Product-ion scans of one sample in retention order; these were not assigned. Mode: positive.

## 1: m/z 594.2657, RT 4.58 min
m/z | relative abundance
:-: | :-:
180.1025 | 131
274.0853 | 67
290.1361 | 100
292.0975 | 999
293.1001 | 165
294.0940 | 67
303.1718 | 70
343.1664 | 232
344.1725 | 55
468.1696 | 32

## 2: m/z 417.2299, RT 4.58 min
m/z | relative abundance
:-: | :-:
133.0878 | 665
159.0941 | 432
160.0899 | 398
171.1179 | 564
177.0927 | 446
177.1160 | 607
180.1031 | 999
206.1168 | 531
215.1126 | 410
253.1587 | 439
289.1267 | 362
293.1482 | 439
357.2071 | 520
417.2265 | 424

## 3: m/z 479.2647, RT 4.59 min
m/z | relative abundance
:-: | :-:
120.0819 | 566
136.0746 | 511
161.0993 | 398
166.0829 | 549
176.1085 | 850
180.1027 | 618
223.0734 | 407
244.0981 | 459
290.1026 | 999
303.1724 | 462
307.1290 | 973
351.1569 | 478
352.1506 | 445
477.2005 | 466

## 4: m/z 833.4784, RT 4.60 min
m/z | relative abundance
:-: | :-:
120.0829 | 21
124.0721 | 16
129.1038 | 29
133.0851 | 17
180.1040 | 23
229.1159 | 20
280.1438 | 17
311.1591 | 17
333.1906 | 20
455.1502 | 18
533.2463 | 19
829.3062 | 17
831.3001 | 25
833.4792 | 999

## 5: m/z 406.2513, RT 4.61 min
m/z | relative abundance
:-: | :-:
130.0663 | 368
130.0867 | 321
133.0867 | 465
134.0712 | 326
159.0821 | 404
166.0842 | 358
175.1144 | 297
180.1028 | 999
206.1171 | 435
216.1598 | 313
261.1051 | 617
263.1182 | 394
297.1314 | 289
388.1620 | 295

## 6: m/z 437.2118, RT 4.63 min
m/z | relative abundance
:-: | :-:
107.0503 | 62
121.0657 | 122
133.0665 | 137
141.0673 | 999
142.0694 | 61
149.0604 | 49
437.2113 | 454

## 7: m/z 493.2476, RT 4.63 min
m/z | relative abundance
:-: | :-:
159.0848 | 999
180.1002 | 702
185.1349 | 569
191.1028 | 508
199.1135 | 503
201.1280 | 822
206.0841 | 767
253.1611 | 617
285.1937 | 501
299.1611 | 767
341.2139 | 798
359.2185 | 500
387.2168 | 632
475.2369 | 916

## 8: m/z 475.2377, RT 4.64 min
m/z | relative abundance
:-: | :-:
120.0838 | 360
133.0660 | 397
151.0364 | 349
164.0780 | 364
171.0787 | 401
180.1031 | 999
229.1542 | 405
244.0970 | 380
290.1023 | 598
293.2069 | 366
303.1763 | 366
307.1316 | 788
352.1550 | 361
366.1594 | 430

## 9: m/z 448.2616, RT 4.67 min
m/z | relative abundance
:-: | :-:
111.0468 | 347
133.0652 | 535
133.0872 | 666
144.0751 | 430
161.0680 | 394
166.0896 | 654
174.0596 | 333
177.1075 | 583
180.1009 | 999
188.0744 | 343
302.1393 | 339
305.1430 | 347
425.2209 | 341
428.2118 | 351

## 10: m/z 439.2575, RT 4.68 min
m/z | relative abundance
:-: | :-:
110.0726 | 221
120.0833 | 328
121.0650 | 382
133.0677 | 239
133.0874 | 376
141.0664 | 933
144.0808 | 217
177.1125 | 464
180.1046 | 223
186.0925 | 206
259.1216 | 219
261.1316 | 224
313.1252 | 212
437.2108 | 999

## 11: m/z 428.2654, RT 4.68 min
m/z | relative abundance
:-: | :-:
102.0671 | 469
116.0744 | 322
124.0790 | 364
133.0851 | 396
134.0936 | 326
139.0880 | 328
147.0477 | 356
151.0878 | 591
177.1079 | 555
180.1022 | 999
209.1329 | 344
301.1254 | 733
302.1187 | 330
426.2502 | 366

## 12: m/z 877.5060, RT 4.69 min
m/z | relative abundance
:-: | :-:
180.1032 | 36
247.0757 | 38
303.1742 | 48
325.1528 | 30
329.1688 | 30
355.1359 | 31
370.1146 | 30
410.1281 | 39
548.1194 | 36
574.2574 | 35
873.4877 | 35
875.3615 | 34
875.4119 | 38
877.5085 | 999

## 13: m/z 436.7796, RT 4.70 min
m/z | relative abundance
:-: | :-:
105.0724 | 153
121.0657 | 301
124.0777 | 189
133.0655 | 190
133.0874 | 222
141.0666 | 999
149.0605 | 195
180.1037 | 274
246.1140 | 192
258.1145 | 168
259.1218 | 301
260.1303 | 223
303.1706 | 158
435.2005 | 157

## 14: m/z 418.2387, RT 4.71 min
m/z | relative abundance
:-: | :-:
114.0561 | 128
146.0977 | 117
160.1125 | 150
166.0880 | 186
180.1048 | 343
206.1195 | 381
219.1258 | 150
220.1348 | 602
232.1372 | 446
249.1609 | 270
259.1264 | 158
276.1262 | 187
293.1525 | 999
294.1556 | 181

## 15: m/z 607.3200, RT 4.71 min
m/z | relative abundance
:-: | :-:
180.1032 | 114
306.0777 | 54
343.1696 | 999
344.1733 | 324
345.1661 | 68
438.1980 | 38
464.2245 | 58
465.2249 | 43
466.2384 | 68
467.2482 | 57
482.2347 | 116
483.2401 | 64
589.3152 | 41
607.3180 | 176

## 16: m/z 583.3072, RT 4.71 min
m/z | relative abundance
:-: | :-:
166.0851 | 286
180.1033 | 971
181.0555 | 325
223.1475 | 968
224.1470 | 307
229.1533 | 375
258.1185 | 320
303.1694 | 547
352.1263 | 408
520.2761 | 493
537.3015 | 524
538.3019 | 358
581.3622 | 770
583.3029 | 999

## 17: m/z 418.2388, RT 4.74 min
m/z | relative abundance
:-: | :-:
146.0981 | 401
149.0628 | 237
162.0980 | 272
166.0859 | 303
180.1040 | 328
206.1187 | 403
220.1353 | 467
232.1358 | 342
258.1132 | 300
259.1247 | 497
260.1246 | 368
276.1272 | 258
292.1247 | 250
293.1526 | 999

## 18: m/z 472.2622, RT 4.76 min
m/z | relative abundance
:-: | :-:
136.0885 | 99
166.0883 | 53
168.0787 | 310
169.0820 | 46
170.0940 | 61
180.1049 | 136
182.0943 | 610
183.0971 | 62
301.1712 | 60
303.1720 | 33
329.1653 | 49
347.1763 | 999
348.1781 | 174
472.2628 | 210

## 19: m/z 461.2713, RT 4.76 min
m/z | relative abundance
:-: | :-:
116.0748 | 89
120.0831 | 97
133.0869 | 164
144.0806 | 99
157.1014 | 81
162.0937 | 133
166.0864 | 83
177.1129 | 191
180.1042 | 135
195.1158 | 77
207.1150 | 999
208.1186 | 132
229.1584 | 101
235.1108 | 355

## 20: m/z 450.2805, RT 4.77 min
m/z | relative abundance
:-: | :-:
102.0699 | 556
120.0803 | 470
129.1053 | 391
132.0115 | 382
133.0880 | 999
159.0952 | 344
161.0999 | 347
166.0887 | 625
180.1026 | 871
259.1510 | 347
276.1208 | 351
308.1171 | 448
309.1232 | 538
326.1283 | 569

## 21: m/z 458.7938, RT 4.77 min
m/z | relative abundance
:-: | :-:
120.0829 | 470
133.0869 | 732
164.0729 | 351
177.1149 | 557
180.1031 | 470
185.1631 | 326
197.1325 | 296
207.1146 | 999
235.1057 | 314
285.1305 | 410
336.1496 | 283
411.2135 | 302
414.2955 | 310
457.2540 | 338

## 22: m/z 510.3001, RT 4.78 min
m/z | relative abundance
:-: | :-:
120.0819 | 559
123.0445 | 202
129.1061 | 234
137.0613 | 274
168.1093 | 205
180.1022 | 685
201.1247 | 246
229.1576 | 331
235.1115 | 264
292.1138 | 204
315.0698 | 186
388.2039 | 999
389.2118 | 285
419.1586 | 198

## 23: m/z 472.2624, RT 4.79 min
m/z | relative abundance
:-: | :-:
136.0866 | 88
166.0867 | 118
168.0787 | 384
180.1036 | 173
182.0950 | 555
183.0956 | 94
301.1705 | 68
329.1652 | 69
347.1756 | 999
348.1776 | 232
368.2646 | 65
395.2725 | 58
414.2485 | 53
472.2616 | 171

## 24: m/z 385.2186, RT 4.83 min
m/z | relative abundance
:-: | :-:
107.0508 | 64
121.0675 | 302
122.0700 | 41
149.0613 | 514
166.0890 | 42
180.1062 | 57
219.1550 | 52
220.1371 | 999
221.1398 | 145
237.1634 | 527
238.1664 | 80
255.1125 | 41
356.1492 | 52
385.2177 | 49

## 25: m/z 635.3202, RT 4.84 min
m/z | relative abundance
:-: | :-:
343.1722 | 999
344.1751 | 248
466.2432 | 40
467.2466 | 55
510.2322 | 49
511.2398 | 41
635.3207 | 163

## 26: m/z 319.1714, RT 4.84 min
m/z | relative abundance
:-: | :-:
106.0669 | 94
124.0779 | 90
132.0829 | 72
134.0626 | 212
135.0695 | 132
136.0791 | 74
148.0783 | 999
149.0829 | 95
166.0890 | 602
176.0717 | 194
177.0768 | 95
194.0845 | 536
195.0872 | 76
259.1469 | 59

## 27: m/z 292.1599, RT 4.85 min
m/z | relative abundance
:-: | :-:
100.0783 | 129
103.0565 | 47
105.0718 | 346
107.0507 | 269
108.0559 | 46
119.0865 | 38
131.0507 | 107
132.0588 | 48
133.0673 | 999
134.0701 | 119
145.0659 | 39
147.0832 | 154
157.0667 | 47
175.0793 | 119

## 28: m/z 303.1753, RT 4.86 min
m/z | relative abundance
:-: | :-:
120.0807 | 233
121.0904 | 159
124.0556 | 184
124.0778 | 250
125.0831 | 171
135.1013 | 176
138.0940 | 396
145.0637 | 156
161.1360 | 152
180.1055 | 999
181.1042 | 254
183.0916 | 165
228.0659 | 147
269.1269 | 152

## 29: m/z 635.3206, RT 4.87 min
m/z | relative abundance
:-: | :-:
343.1723 | 999
344.1763 | 259
345.1772 | 74
466.2415 | 33
467.2512 | 36
510.2362 | 60
511.2361 | 36
635.3223 | 175

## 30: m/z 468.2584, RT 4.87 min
m/z | relative abundance
:-: | :-:
168.0798 | 77
180.1051 | 64
182.0962 | 86
271.1495 | 50
285.1645 | 197
286.1657 | 52
343.1714 | 250
344.1792 | 999
345.1832 | 212
346.1871 | 43
347.1769 | 177
468.2581 | 168

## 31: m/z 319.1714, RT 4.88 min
m/z | relative abundance
:-: | :-:
106.0692 | 356
108.0482 | 388
110.0625 | 348
124.0754 | 619
148.0792 | 999
164.0743 | 539
166.0889 | 941
176.0726 | 577
194.0848 | 845
242.0596 | 613
257.0858 | 512
269.1351 | 360
271.1478 | 366
285.1577 | 487

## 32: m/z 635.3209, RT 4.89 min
m/z | relative abundance
:-: | :-:
343.1723 | 999
344.1753 | 232
345.1797 | 45
466.2412 | 32
467.2473 | 43
510.2336 | 59
511.2388 | 50
635.3174 | 137

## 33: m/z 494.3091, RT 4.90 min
m/z | relative abundance
:-: | :-:
102.0709 | 583
120.0840 | 244
124.0839 | 358
129.1029 | 192
133.0885 | 999
146.0987 | 235
152.0749 | 192
155.1034 | 395
166.0925 | 280
177.1137 | 398
180.1068 | 618
184.0757 | 402
283.1292 | 235
371.1628 | 265

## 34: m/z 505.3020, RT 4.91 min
m/z | relative abundance
:-: | :-:
102.0707 | 219
120.0838 | 203
133.0886 | 788
144.0790 | 386
166.0888 | 248
177.1139 | 999
180.1050 | 831
321.0930 | 249
359.1665 | 353
360.1782 | 210
377.1770 | 179
379.1454 | 184
381.1259 | 286
502.2648 | 210

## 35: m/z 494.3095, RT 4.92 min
m/z | relative abundance
:-: | :-:
102.0697 | 420
120.0848 | 505
124.0797 | 557
133.0871 | 533
134.0984 | 390
180.1049 | 999
184.0755 | 888
201.1794 | 394
249.1351 | 405
285.1948 | 448
303.1938 | 464
368.1598 | 381
371.1625 | 490
475.2474 | 390

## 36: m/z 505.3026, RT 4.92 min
m/z | relative abundance
:-: | :-:
133.0896 | 546
144.0779 | 320
149.1012 | 198
180.1047 | 999
221.1431 | 210
229.1150 | 190
303.1722 | 225
316.1297 | 199
321.0983 | 601
322.0895 | 270
348.1670 | 225
380.1451 | 188
381.1331 | 434
503.3224 | 320

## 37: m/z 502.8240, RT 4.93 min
m/z | relative abundance
:-: | :-:
124.0780 | 268
133.0874 | 278
138.0935 | 999
139.0943 | 345
150.0944 | 248
166.0880 | 336
177.1137 | 210
180.1050 | 941
194.0834 | 190
321.0991 | 190
359.1679 | 246
360.1652 | 205
378.1715 | 207
501.2754 | 242

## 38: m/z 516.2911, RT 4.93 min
m/z | relative abundance
:-: | :-:
120.0802 | 387
124.0770 | 332
166.0894 | 482
180.1040 | 999
181.1067 | 291
189.0570 | 342
220.1225 | 560
226.1206 | 362
303.1767 | 399
391.2007 | 580
393.1721 | 296
395.1464 | 294
513.2935 | 307
514.2723 | 305

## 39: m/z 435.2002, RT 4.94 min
m/z | relative abundance
:-: | :-:
121.0699 | 546
133.0679 | 347
139.0509 | 883
144.0803 | 303
149.1039 | 254
163.1118 | 272
180.1031 | 507
207.1054 | 255
208.1031 | 254
281.1336 | 327
296.0904 | 235
310.1353 | 999
311.1395 | 885
312.1550 | 233

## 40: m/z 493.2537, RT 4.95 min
m/z | relative abundance
:-: | :-:
119.0887 | 357
157.1036 | 439
159.1208 | 575
183.1201 | 390
201.1295 | 349
223.1127 | 513
237.1318 | 344
247.1406 | 559
323.2131 | 353
343.1942 | 386
351.2032 | 497
359.1931 | 359
447.2427 | 402
475.2417 | 999

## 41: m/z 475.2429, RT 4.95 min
m/z | relative abundance
:-: | :-:
124.0807 | 324
166.0901 | 314
180.1055 | 999
182.0939 | 454
192.1059 | 674
204.1010 | 339
229.1638 | 308
250.0928 | 319
285.1901 | 514
303.2072 | 337
317.1711 | 299
347.1771 | 900
349.1980 | 317
354.1633 | 955

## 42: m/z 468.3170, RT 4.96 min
m/z | relative abundance
:-: | :-:
110.0743 | 42
156.0791 | 95
180.1059 | 42
271.1495 | 54
285.1658 | 241
286.1700 | 51
343.1722 | 235
344.1808 | 999
345.1832 | 250
346.1848 | 53

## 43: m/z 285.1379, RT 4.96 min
m/z | relative abundance
:-: | :-:
107.0867 | 85
135.0458 | 88
137.0293 | 85
147.0458 | 170
149.0948 | 73
153.0583 | 208
165.0581 | 999
166.0607 | 127
189.0942 | 84
203.1116 | 141
207.1058 | 373
208.1089 | 134
221.1235 | 76
249.1190 | 74

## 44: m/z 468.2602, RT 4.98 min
m/z | relative abundance
:-: | :-:
110.0741 | 45
156.0802 | 69
180.1056 | 65
271.1486 | 49
285.1641 | 184
286.1685 | 42
343.1726 | 192
344.1812 | 999
345.1851 | 224
346.1865 | 43
347.1787 | 35
468.2605 | 75

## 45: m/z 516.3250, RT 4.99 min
m/z | relative abundance
:-: | :-:
102.0707 | 120
121.0652 | 95
133.0898 | 235
136.0677 | 80
137.0652 | 93
148.0644 | 180
177.1169 | 90
180.1063 | 174
220.1249 | 999
221.1252 | 140
246.1317 | 78
267.1835 | 73
300.1389 | 88
393.1536 | 104

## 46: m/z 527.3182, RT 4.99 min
m/z | relative abundance
:-: | :-:
124.0800 | 265
131.0712 | 207
133.0869 | 175
144.0821 | 308
150.0630 | 213
166.0892 | 235
177.1159 | 592
180.1056 | 999
221.1401 | 176
259.0957 | 177
327.1332 | 263
402.1730 | 192
525.3072 | 239
525.3477 | 173

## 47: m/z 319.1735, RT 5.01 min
m/z | relative abundance
:-: | :-:
106.0682 | 114
124.0793 | 77
132.0825 | 71
133.0923 | 44
134.0631 | 185
135.0715 | 64
148.0795 | 999
149.0844 | 185
166.0902 | 565
167.0932 | 58
176.0743 | 167
177.0799 | 51
194.0854 | 643
195.0882 | 54

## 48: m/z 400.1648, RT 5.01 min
m/z | relative abundance
:-: | :-:
120.0831 | 362
151.0480 | 451
163.0453 | 384
163.0801 | 348
166.0874 | 625
175.0829 | 353
180.1051 | 999
182.1056 | 372
229.1089 | 358
254.2012 | 431
269.1320 | 391
276.0957 | 637
276.1344 | 498
375.1343 | 350

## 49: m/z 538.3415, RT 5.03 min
m/z | relative abundance
:-: | :-:
102.0701 | 740
120.0834 | 216
124.0831 | 413
133.0889 | 999
148.0800 | 203
149.0632 | 240
155.1031 | 383
177.1158 | 619
180.1081 | 614
187.0656 | 291
303.1765 | 213
338.1182 | 205
422.1487 | 200
536.2259 | 198

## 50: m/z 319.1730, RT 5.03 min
m/z | relative abundance
:-: | :-:
106.0677 | 94
110.0633 | 75
124.0824 | 73
134.0637 | 185
135.0703 | 110
136.0786 | 87
148.0794 | 999
149.0833 | 162
150.0971 | 87
166.0903 | 604
167.0927 | 79
176.0751 | 211
194.0853 | 480
195.0885 | 73

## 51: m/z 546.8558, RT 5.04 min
m/z | relative abundance
:-: | :-:
102.0704 | 167
124.0801 | 304
133.0893 | 999
134.0925 | 148
144.0788 | 377
166.0927 | 298
177.1157 | 540
180.1056 | 412
221.1449 | 176
229.0568 | 174
260.1245 | 156
347.1570 | 157
544.2100 | 148
545.2853 | 240

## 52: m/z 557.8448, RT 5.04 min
m/z | relative abundance
:-: | :-:
123.0578 | 308
133.0890 | 999
144.0790 | 311
166.0933 | 859
177.0587 | 505
180.1083 | 906
188.1047 | 315
192.1051 | 336
303.1791 | 421
432.1290 | 390
432.1750 | 276
436.1720 | 349
543.2891 | 507
556.2859 | 318

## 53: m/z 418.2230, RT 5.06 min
m/z | relative abundance
:-: | :-:
107.0518 | 76
120.0840 | 42
188.0744 | 111
235.1282 | 60
249.1440 | 43
294.1427 | 999
295.1469 | 195
296.1519 | 34
418.2234 | 65

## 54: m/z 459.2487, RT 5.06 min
m/z | relative abundance
:-: | :-:
124.0806 | 63
133.0691 | 67
157.0703 | 106
159.1184 | 93
166.0861 | 110
180.1073 | 279
185.0630 | 154
229.0546 | 999
230.0585 | 210
231.0603 | 87
233.1582 | 67
273.1592 | 67
285.1593 | 64
425.2388 | 148

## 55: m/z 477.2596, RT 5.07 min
m/z | relative abundance
:-: | :-:
119.0891 | 547
145.1054 | 390
159.1195 | 556
185.1381 | 254
187.1163 | 269
301.1838 | 281
353.2171 | 370
371.2327 | 640
381.2156 | 382
399.2244 | 441
413.2392 | 999
414.2452 | 258
434.2481 | 342
441.2322 | 275

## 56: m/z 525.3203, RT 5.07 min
m/z | relative abundance
:-: | :-:
107.0542 | 334
133.0701 | 354
159.1175 | 347
180.1066 | 999
181.1074 | 584
211.0855 | 312
239.1090 | 430
243.1434 | 359
303.1758 | 469
403.1670 | 297
452.2269 | 465
522.2686 | 319
523.2703 | 314
525.3142 | 293

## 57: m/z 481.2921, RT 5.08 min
m/z | relative abundance
:-: | :-:
119.0890 | 759
133.1022 | 979
135.1204 | 704
145.1036 | 999
147.1214 | 711
157.1050 | 828
161.1375 | 709
171.1192 | 820
173.1361 | 969
185.1365 | 817
197.1372 | 885
357.2512 | 670
359.1665 | 683
445.2708 | 653

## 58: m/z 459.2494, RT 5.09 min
m/z | relative abundance
:-: | :-:
107.0510 | 466
135.0828 | 407
137.0632 | 386
139.0425 | 391
161.0999 | 426
173.1087 | 400
180.1053 | 594
181.1063 | 426
201.1335 | 470
219.0693 | 473
223.1507 | 477
229.0558 | 999
280.1777 | 410
443.2601 | 477

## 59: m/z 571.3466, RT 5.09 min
m/z | relative abundance
:-: | :-:
124.0826 | 253
133.0899 | 999
144.0791 | 343
155.1026 | 216
177.1168 | 741
180.1065 | 187
188.1046 | 244
221.1431 | 316
223.1501 | 271
303.1777 | 216
506.3029 | 210
523.3208 | 250
524.3295 | 189
569.3424 | 192

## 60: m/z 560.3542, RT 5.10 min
m/z | relative abundance
:-: | :-:
102.0706 | 593
124.0824 | 300
133.0904 | 999
146.0956 | 357
162.1157 | 238
166.0881 | 395
177.1164 | 645
178.1214 | 206
180.1057 | 658
221.1367 | 223
292.1267 | 201
434.1747 | 244
438.1868 | 239
558.2990 | 253

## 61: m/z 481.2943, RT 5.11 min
m/z | relative abundance
:-: | :-:
111.0833 | 565
119.0897 | 663
124.0781 | 467
133.1021 | 458
145.1064 | 570
147.1194 | 711
157.1064 | 462
159.1209 | 769
180.1066 | 999
183.1203 | 453
300.1292 | 453
357.2474 | 464
358.1890 | 450
445.2662 | 613

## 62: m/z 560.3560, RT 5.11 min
m/z | relative abundance
:-: | :-:
102.0705 | 615
124.0857 | 648
133.0903 | 780
162.1177 | 771
177.1167 | 999
180.1058 | 900
221.1376 | 384
272.1370 | 393
274.1206 | 433
303.1793 | 718
391.1279 | 370
434.1648 | 382
435.1757 | 377
438.1915 | 799

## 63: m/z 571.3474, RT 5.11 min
m/z | relative abundance
:-: | :-:
124.0826 | 418
133.0902 | 999
144.0825 | 424
146.0973 | 471
166.0941 | 695
177.1138 | 849
180.1072 | 861
181.1076 | 337
236.1193 | 357
256.0971 | 361
299.1097 | 394
303.1816 | 333
429.1999 | 357
569.3436 | 347

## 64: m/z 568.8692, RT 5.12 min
m/z | relative abundance
:-: | :-:
102.0678 | 330
124.0783 | 612
133.0881 | 558
155.0740 | 483
162.1106 | 350
177.1169 | 426
180.1056 | 999
205.0958 | 436
246.1197 | 431
296.1297 | 371
301.1591 | 327
303.1747 | 529
446.2527 | 358
567.2317 | 340

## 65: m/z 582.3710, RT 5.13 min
m/z | relative abundance
:-: | :-:
102.0716 | 398
124.0834 | 334
133.0896 | 999
149.0645 | 218
155.1024 | 221
166.0922 | 195
177.0607 | 205
177.1161 | 679
180.1069 | 534
229.0585 | 191
295.0848 | 264
459.2612 | 169
460.1665 | 473
460.2673 | 280

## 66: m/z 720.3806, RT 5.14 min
m/z | relative abundance
:-: | :-:
180.1051 | 46
472.2220 | 999
473.2244 | 252
474.2289 | 60
595.2928 | 125
596.2975 | 120
597.2975 | 50
720.3831 | 417

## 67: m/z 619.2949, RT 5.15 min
m/z | relative abundance
:-: | :-:
140.0748 | 192
164.0751 | 187
166.0899 | 249
287.1464 | 251
311.1465 | 743
312.1535 | 288
313.1633 | 492
337.1269 | 329
338.1334 | 197
339.1435 | 759
452.2308 | 999
453.2332 | 186
462.2127 | 208
603.2930 | 239

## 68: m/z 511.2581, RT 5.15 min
m/z | relative abundance
:-: | :-:
124.0796 | 227
130.0680 | 175
166.0884 | 566
180.1056 | 528
181.1136 | 199
228.1055 | 229
303.1814 | 188
314.1482 | 816
315.1478 | 192
386.1652 | 253
387.1791 | 999
388.1830 | 472
414.3526 | 181
511.2537 | 365

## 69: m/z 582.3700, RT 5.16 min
m/z | relative abundance
:-: | :-:
133.0900 | 346
177.1150 | 120
180.1068 | 360
225.1419 | 120
283.1815 | 175
295.0808 | 310
295.1841 | 645
303.1797 | 157
327.1924 | 225
373.1314 | 136
460.1631 | 211
460.2683 | 999
461.1685 | 134
461.2747 | 134

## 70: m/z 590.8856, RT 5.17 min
m/z | relative abundance
:-: | :-:
133.0906 | 999
155.1052 | 419
166.0921 | 640
177.1165 | 656
180.1038 | 718
221.1458 | 311
297.1625 | 462
298.1713 | 416
303.1763 | 450
404.2169 | 306
421.2462 | 841
465.2328 | 371
466.1638 | 311
589.3182 | 481

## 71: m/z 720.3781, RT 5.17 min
m/z | relative abundance
:-: | :-:
155.0738 | 57
180.1060 | 53
301.1581 | 48
303.1827 | 46
343.1725 | 44
472.2200 | 999
472.2917 | 75
473.2245 | 341
474.2290 | 76
595.2941 | 96
596.2994 | 95
597.3206 | 39
718.3592 | 35
720.3808 | 404

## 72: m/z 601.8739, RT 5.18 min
m/z | relative abundance
:-: | :-:
124.0798 | 73
133.0911 | 166
149.0644 | 101
166.0938 | 90
169.0494 | 142
177.1154 | 80
180.1095 | 167
181.1033 | 88
215.0541 | 999
216.0595 | 124
303.1815 | 79
387.1982 | 199
388.2141 | 87
600.3116 | 81

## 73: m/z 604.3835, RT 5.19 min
m/z | relative abundance
:-: | :-:
102.0688 | 319
112.0257 | 152
124.0831 | 152
133.0891 | 596
169.0491 | 218
177.1172 | 296
180.1070 | 267
215.0544 | 999
216.0580 | 250
217.0527 | 172
359.1686 | 470
387.1953 | 158
464.2311 | 360
465.2407 | 228

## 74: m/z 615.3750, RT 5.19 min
m/z | relative abundance
:-: | :-:
102.0689 | 190
124.0832 | 145
133.0898 | 999
134.0936 | 100
144.0809 | 383
155.1017 | 132
166.0928 | 284
175.1020 | 145
177.1164 | 547
180.1052 | 237
188.1118 | 99
221.1446 | 216
265.1669 | 142
303.1778 | 116

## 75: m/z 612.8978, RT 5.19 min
m/z | relative abundance
:-: | :-:
102.0711 | 366
133.0892 | 999
144.0808 | 213
155.1014 | 133
166.0951 | 196
177.1174 | 491
180.1071 | 207
188.1075 | 119
221.1441 | 236
466.2485 | 131
467.2508 | 277
468.2489 | 185
592.3389 | 161
611.3351 | 171

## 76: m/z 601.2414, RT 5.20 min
m/z | relative abundance
:-: | :-:
102.0696 | 43
112.0254 | 90
133.0887 | 67
169.0484 | 190
180.1058 | 42
215.0547 | 999
216.0566 | 122
217.0511 | 49
242.0778 | 55
387.1885 | 51
498.2070 | 37
557.2504 | 98
558.2498 | 56
601.2390 | 287

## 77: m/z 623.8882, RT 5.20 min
m/z | relative abundance
:-: | :-:
133.0891 | 423
166.0919 | 256
177.1169 | 271
180.1045 | 257
311.1483 | 313
339.1441 | 339
373.1856 | 509
421.2458 | 251
452.2332 | 373
464.2322 | 879
465.2352 | 999
466.2409 | 483
589.3181 | 343
622.0486 | 957

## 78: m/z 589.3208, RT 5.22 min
m/z | relative abundance
:-: | :-:
343.1763 | 999
344.1789 | 198
466.2504 | 114
467.2555 | 74
589.3192 | 39

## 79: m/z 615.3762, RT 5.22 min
m/z | relative abundance
:-: | :-:
120.0835 | 397
133.0902 | 999
144.0812 | 569
146.1021 | 428
166.0908 | 348
177.1187 | 589
180.1064 | 908
302.1573 | 299
303.1803 | 441
308.1669 | 295
311.1425 | 367
343.1754 | 313
365.1573 | 488
613.3157 | 563

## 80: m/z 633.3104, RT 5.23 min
m/z | relative abundance
:-: | :-:
133.0908 | 196
177.0636 | 142
177.1172 | 180
180.1060 | 169
303.1785 | 194
436.1952 | 172
450.2116 | 259
465.2394 | 243
466.2419 | 218
491.2235 | 139
508.2234 | 999
509.2311 | 569
510.2372 | 442
633.3105 | 380

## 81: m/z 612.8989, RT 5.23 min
m/z | relative abundance
:-: | :-:
124.0804 | 236
133.0892 | 439
177.1143 | 426
180.1077 | 439
220.1426 | 206
321.1612 | 274
359.1743 | 182
365.1557 | 999
366.1597 | 198
466.2465 | 228
467.2444 | 266
487.2058 | 184
490.2442 | 355
610.3412 | 186

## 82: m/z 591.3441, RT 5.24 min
m/z | relative abundance
:-: | :-:
343.1821 | 999
343.7888 | 36
344.1819 | 675
345.1830 | 71
466.2501 | 191
467.2566 | 176
468.2602 | 55
591.3412 | 289

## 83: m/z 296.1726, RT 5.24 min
m/z | relative abundance
:-: | :-:
96.0843 | 228
106.0692 | 206
110.0644 | 586
124.0797 | 999
125.0883 | 376
136.0801 | 467
164.0754 | 685
211.1294 | 633
212.1349 | 331
225.1444 | 274
269.1364 | 244
271.1544 | 223
283.1531 | 312
285.1685 | 852

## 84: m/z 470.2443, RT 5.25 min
m/z | relative abundance
:-: | :-:
166.0910 | 75
168.0708 | 85
180.1077 | 999
181.1104 | 119
301.1644 | 125
303.1794 | 95
328.1289 | 153
346.1397 | 315
347.1707 | 189
348.1730 | 44

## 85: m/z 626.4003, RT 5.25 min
m/z | relative abundance
:-: | :-:
102.0715 | 343
124.0842 | 320
133.0896 | 999
146.0964 | 147
155.1030 | 189
175.0990 | 106
177.1174 | 386
180.1068 | 376
303.1794 | 158
340.1495 | 109
343.1750 | 185
375.1993 | 115
466.2388 | 150
467.2525 | 168

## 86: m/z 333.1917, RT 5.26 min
m/z | relative abundance
:-: | :-:
213.1089 | 160
217.1380 | 205
227.1251 | 180
228.1315 | 136
241.1413 | 159
243.1567 | 450
244.1603 | 213
245.1358 | 699
257.1728 | 999
258.1753 | 161
260.1590 | 248
301.1635 | 282
302.1723 | 475
333.1906 | 138

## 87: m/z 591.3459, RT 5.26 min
m/z | relative abundance
:-: | :-:
343.1836 | 999
343.7900 | 43
344.1828 | 840
345.1842 | 92
466.2511 | 281
467.2575 | 243
468.2609 | 66
591.3430 | 293

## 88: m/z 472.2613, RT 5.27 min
m/z | relative abundance
:-: | :-:
124.0804 | 53
168.0715 | 72
180.1083 | 999
181.1108 | 119
303.1802 | 179
304.1844 | 41
328.1286 | 34
346.1414 | 67
347.1723 | 166
348.1764 | 50

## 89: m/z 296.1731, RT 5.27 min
m/z | relative abundance
:-: | :-:
110.0635 | 502
124.0800 | 999
125.0872 | 482
136.0798 | 550
164.0762 | 608
211.1296 | 703
212.1369 | 256
225.1459 | 363
269.1387 | 227
270.1441 | 251
271.1519 | 173
283.1529 | 305
285.1689 | 864
286.1727 | 197

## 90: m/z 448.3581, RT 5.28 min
m/z | relative abundance
:-: | :-:
100.0795 | 31
128.0744 | 111
161.1374 | 55
273.2311 | 56
412.3402 | 55
430.3472 | 999
431.3500 | 354
432.3506 | 59

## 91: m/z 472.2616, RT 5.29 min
m/z | relative abundance
:-: | :-:
124.0806 | 70
166.0924 | 55
168.0717 | 67
180.1088 | 999
181.1120 | 117
303.1811 | 149
304.1832 | 31
328.1302 | 99
346.1414 | 181
347.1720 | 144
348.1742 | 34

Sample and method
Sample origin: Homo sapiens
Instrument: maXis
Study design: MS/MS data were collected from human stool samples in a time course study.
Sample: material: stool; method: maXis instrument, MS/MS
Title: Human Stool Study from Human Stool
